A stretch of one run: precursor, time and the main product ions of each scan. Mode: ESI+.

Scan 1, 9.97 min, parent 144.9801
121.9650 (999); 122.9677 (25); 123.9646 (21); 131.9596 (125); 144.9815 (346)

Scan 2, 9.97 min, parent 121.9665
107.0705 (51); 121.9654 (999)

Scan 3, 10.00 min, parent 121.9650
79.9882 (18); 121.9651 (999)

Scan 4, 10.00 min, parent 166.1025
124.0858 (999); 125.0677 (122); 148.0869 (62)

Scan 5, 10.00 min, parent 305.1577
162.9677 (50); 187.0929 (82); 212.2344 (117); 302.9764 (62); 303.1410 (80);
305.1545 (999)

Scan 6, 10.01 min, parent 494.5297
160.0721 (411); 163.9947 (392); 190.9024 (392); 205.0440 (646); 233.1212 (450);
247.1682 (353); 256.2609 (607); 267.2864 (372); 270.3136 (587); 291.9447 (392);
327.9519 (411); 333.1632 (450); 340.3594 (353); 352.1279 (548); 394.2227 (411);
423.1645 (822); 430.3410 (392); 438.5011 (763); 449.2253 (431); 450.9826 (470);
453.3358 (999); 454.3127 (333); 457.0088 (333); 457.3460 (431); 462.8330 (607);
491.4465 (353); 492.4224 (568); 492.5463 (685); 492.8169 (333)

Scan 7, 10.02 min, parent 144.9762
103.9558 (12); 121.9652 (999); 122.9606 (14); 123.9626 (24); 131.9600 (126)

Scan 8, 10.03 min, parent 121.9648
121.9657 (999); 122.0693 (45); 122.0948 (144)

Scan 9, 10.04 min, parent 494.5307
98.9814 (30); 187.0335 (30); 223.1573 (29); 226.7752 (23); 254.0515 (29);
256.2577 (49); 257.2136 (35); 270.3156 (36); 316.7941 (33); 350.8040 (38);
354.9106 (29); 425.1315 (29); 437.2545 (41); 451.2437 (25); 453.3279 (65);
477.3711 (35); 478.8199 (33); 489.7816 (49); 491.4760 (33); 492.5438 (51);
492.9650 (25); 494.5344 (999)

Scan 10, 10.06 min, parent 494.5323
166.0812 (692); 190.9004 (717); 239.1381 (692); 260.1237 (897); 269.2968 (461);
271.2754 (589); 285.2972 (487); 359.1911 (410); 407.7995 (871); 453.3253 (999);
456.9930 (743); 488.5824 (487); 491.3040 (589); 492.4365 (435); 492.4922 (640);
492.5504 (717)

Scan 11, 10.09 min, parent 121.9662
80.9420 (13); 83.0591 (6); 95.0579 (7); 96.0807 (8); 98.9510 (21);
103.9577 (6); 105.0453 (6); 105.9671 (12); 121.9651 (999)

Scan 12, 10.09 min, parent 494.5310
155.1736 (70); 226.8925 (108); 232.1307 (70); 233.8091 (73); 242.2805 (85);
270.2874 (79); 270.3155 (100); 273.2807 (53); 428.9883 (67); 435.3192 (61);
438.4974 (59); 447.0090 (67); 453.3281 (56); 457.3602 (126); 464.1501 (94);
469.7869 (56); 491.5871 (59); 492.4933 (56); 492.5565 (143); 494.5303 (999)

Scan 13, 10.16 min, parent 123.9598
83.0581 (999); 84.0536 (474); 105.9528 (389); 107.0595 (322); 121.9614 (440)

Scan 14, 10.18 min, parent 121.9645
121.9640 (999); 122.0609 (34); 122.0958 (82)

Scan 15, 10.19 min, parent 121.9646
80.9408 (46); 121.9643 (999)

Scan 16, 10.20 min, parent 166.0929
84.0458 (38); 123.0765 (58); 124.0850 (614); 125.1046 (46); 148.0877 (32);
149.0654 (32); 155.9866 (54); 166.0968 (999)

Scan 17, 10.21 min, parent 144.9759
121.9651 (999); 122.9690 (11); 123.9637 (35); 131.9598 (121)

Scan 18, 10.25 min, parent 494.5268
77.8956 (183); 87.0431 (247); 158.9661 (397); 165.0895 (183); 222.1853 (290);
270.2914 (365); 284.2976 (269); 354.1650 (183); 354.3694 (204); 418.9802 (322);
421.6641 (365); 433.6844 (397); 438.5097 (226); 453.3380 (419); 479.4969 (226);
490.7974 (279); 491.2014 (247); 492.2171 (258); 492.4242 (258); 492.4989 (183);
492.5520 (999)

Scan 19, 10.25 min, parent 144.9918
121.9651 (999); 122.9686 (21); 123.9630 (16); 131.9614 (126)

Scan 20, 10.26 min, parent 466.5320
117.0897 (54); 156.1386 (54); 179.1280 (42); 190.0616 (39); 399.7489 (66);
464.5291 (75); 466.5361 (999)

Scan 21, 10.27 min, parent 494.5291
111.1169 (39); 144.1386 (61); 204.1298 (63); 242.2555 (50); 270.2621 (39);
271.2818 (33); 283.9429 (94); 329.0837 (59); 344.2195 (46); 363.1201 (46);
425.0305 (102); 453.3433 (41); 490.3564 (37); 491.3376 (54); 492.5463 (48);
492.8181 (48); 494.5342 (999)

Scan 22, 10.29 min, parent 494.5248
116.1026 (384); 117.9957 (218); 119.0847 (346); 158.9474 (243); 179.1065 (218);
187.0311 (461); 190.0136 (294); 242.2450 (282); 243.2831 (243); 256.2568 (346);
257.2592 (282); 295.2279 (230); 361.2950 (423); 399.7862 (384); 404.2562 (205);
417.6830 (371); 424.3156 (230); 444.7992 (218); 452.3599 (551); 454.3425 (218);
488.5290 (346); 491.3301 (205); 492.4269 (205); 492.4649 (423); 492.5476 (999);
492.5991 (230)

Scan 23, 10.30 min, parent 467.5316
121.0987 (435); 138.1376 (640); 147.9933 (691); 173.1285 (563); 239.1557 (999);
324.1654 (512); 414.9974 (487); 464.3364 (410); 464.5081 (717)

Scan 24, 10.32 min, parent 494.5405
175.1448 (999); 215.1826 (867); 226.9555 (605); 237.1696 (999); 307.7886 (579);
343.1169 (526); 366.3873 (421); 422.3799 (447); 453.3349 (999); 454.3146 (447);
454.3346 (631); 491.3111 (526); 492.2431 (710)

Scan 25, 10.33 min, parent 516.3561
90.9762 (381); 190.0213 (263); 238.8950 (460); 335.1780 (368); 354.2264 (302);
469.3232 (539); 472.9519 (381); 496.4864 (276); 513.4177 (434); 513.5082 (250);
514.4586 (421); 514.5222 (263); 516.3550 (999)

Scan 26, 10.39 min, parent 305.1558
91.0528 (62); 108.9707 (57); 168.0343 (47); 190.0133 (82); 212.2344 (129);
299.0405 (42); 305.1559 (999)

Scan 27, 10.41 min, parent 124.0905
105.9534 (651); 121.9600 (999)

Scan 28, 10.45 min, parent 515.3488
346.0448 (80); 411.2552 (52); 429.0738 (86); 441.2798 (62); 469.3167 (99);
511.8068 (59); 512.2785 (62); 513.2322 (68); 513.3310 (130); 515.3555 (999)

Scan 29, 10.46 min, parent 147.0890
105.9532 (19); 121.9663 (43); 122.9667 (36); 123.9630 (999); 124.9664 (14);
131.9619 (15); 133.9587 (124)

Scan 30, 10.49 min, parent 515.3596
310.3003 (42); 376.1841 (59); 446.2202 (42); 512.3875 (97); 512.4411 (48);
513.3008 (35); 513.4070 (97); 513.4731 (55); 515.3577 (999)

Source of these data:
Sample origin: Homo sapiens
Mass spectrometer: maXis
Preparation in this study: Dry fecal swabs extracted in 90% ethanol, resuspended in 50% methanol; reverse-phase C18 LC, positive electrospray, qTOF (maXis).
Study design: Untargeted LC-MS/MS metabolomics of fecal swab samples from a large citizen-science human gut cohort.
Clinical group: unhealthy (not otherwise specified)
Material: feces
Extract: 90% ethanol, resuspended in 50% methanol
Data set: AmericanGut3K dataset
